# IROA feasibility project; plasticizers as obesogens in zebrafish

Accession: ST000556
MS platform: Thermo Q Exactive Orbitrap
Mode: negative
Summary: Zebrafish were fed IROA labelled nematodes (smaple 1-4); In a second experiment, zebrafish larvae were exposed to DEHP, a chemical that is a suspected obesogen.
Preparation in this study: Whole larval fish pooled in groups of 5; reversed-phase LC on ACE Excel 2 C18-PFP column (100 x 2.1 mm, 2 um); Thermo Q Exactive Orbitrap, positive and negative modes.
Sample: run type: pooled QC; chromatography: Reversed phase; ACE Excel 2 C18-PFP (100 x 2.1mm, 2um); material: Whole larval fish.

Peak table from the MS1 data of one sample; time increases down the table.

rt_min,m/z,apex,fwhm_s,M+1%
1.60,198.936,9.0e4,28,-
1.61,89.010,1.6e5,11,-
1.62,89.075,1.8e5,2,-
1.62,88.899,1.5e5,1,-
1.63,100.988,7.4e4,8,-
1.63,89.076,7.1e4,2,-
1.64,115.004,1.1e5,3,-
1.64,116.035,1.7e5,5,-
1.65,156.975,3.9e5,28,-
1.65,146.961,1.7e5,28,-
1.66,242.943,9.0e4,20,-
1.66,186.965,8.5e4,33,-
1.66,190.928,8.4e4,27,-
1.66,92.007,6.6e4,26,-
1.67,262.935,2.0e5,29,-
1.67,240.928,6.5e4,20,-
1.67,267.109,1.1e5,4,15
1.67,172.940,1.4e5,28,-
1.67,102.956,8.2e4,20,-
1.67,188.913,6.4e4,27,-
1.68,218.946,2.2e5,27,-
1.68,146.939,8.0e4,28,-
1.68,334.920,6.6e4,31,-
1.68,84.990,1.1e5,29,-
1.69,164.927,9.1e4,21,-
1.69,216.929,9.5e4,32,-
1.69,232.902,7.7e4,32,-
1.70,418.904,9.8e4,31,-
1.71,160.061,5.4e5,4,7
1.71,88.966,1.5e5,2,-
1.71,103.040,2.1e5,3,7
1.72,88.901,1.1e5,3,-
1.73,228.959,2.2e5,32,-
1.73,347.040,1.6e5,3,14
1.73,301.983,8.8e4,3,-
1.74,253.093,3.7e5,3,10
1.74,257.994,2.5e5,3,10
1.74,89.075,1.6e5,1,-
1.74,185.994,1.5e5,3,-
1.74,150.017,1.9e5,2,5
1.74,88.899,1.3e5,2,-
1.74,341.031,1.0e5,2,-
1.74,345.973,1.0e5,2,9
1.74,226.012,9.1e4,3,-
1.74,165.005,1.2e5,2,-
1.74,256.094,7.4e4,3,-
1.74,164.012,7.0e4,3,-
1.75,89.075,1.2e5,2,-
1.75,129.033,1.1e5,3,-
1.76,172.024,1.8e5,4,-
1.76,88.966,1.5e5,2,-
1.76,126.020,1.1e5,4,-
1.77,296.064,4.3e5,3,11
1.77,380.017,1.2e5,2,-
1.77,502.038,8.6e4,2,-
1.78,547.041,1.8e5,4,-
1.78,542.026,6.6e4,2,-
1.79,81.008,6.8e4,1,-
1.79,285.011,4.2e5,5,14
1.79,167.250,9.4e4,1,-
1.79,184.024,7.1e4,2,-
1.79,303.021,2.4e5,5,-
1.79,259.020,1.8e5,5,-
1.79,183.015,1.4e5,3,-
1.79,142.026,1.2e5,4,-
1.79,671.105,9.5e4,1,-
1.80,124.014,3.7e5,4,-
1.80,334.041,3.1e5,3,-
1.80,462.992,2.9e5,4,-
1.80,525.061,1.8e5,3,-
1.80,96.020,7.7e4,2,-
1.80,447.027,6.6e4,4,-
1.80,541.027,2.7e5,3,-
1.80,268.033,1.7e5,5,-
1.80,503.078,1.2e5,3,-
1.80,264.987,6.4e4,4,-
1.80,356.023,6.6e4,2,-
1.81,397.049,2.7e5,3,9
1.81,185.032,1.6e5,4,-
1.81,134.994,1.8e5,8,-
1.81,167.245,3.3e5,1,-
1.81,89.075,1.2e5,1,-
1.82,166.794,3.0e5,3,-
1.82,693.083,7.3e4,1,-
1.82,189.002,3.2e5,6,-
1.82,92.007,8.1e4,11,-
1.82,384.958,3.0e5,6,-
1.82,419.001,1.7e5,4,10
1.83,96.969,1.6e5,4,-
1.83,100.988,8.2e4,5,-
1.83,390.974,6.9e4,3,-
1.83,381.031,2.5e5,3,-
1.83,359.048,1.8e5,3,17
1.84,235.008,5.1e5,4,-
1.84,296.979,2.6e5,4,-
1.84,167.245,1.3e5,1,-
1.84,340.968,1.1e5,4,-
1.84,173.009,9.9e4,4,-
1.84,224.980,8.7e4,5,-
1.85,111.009,3.2e5,4,4
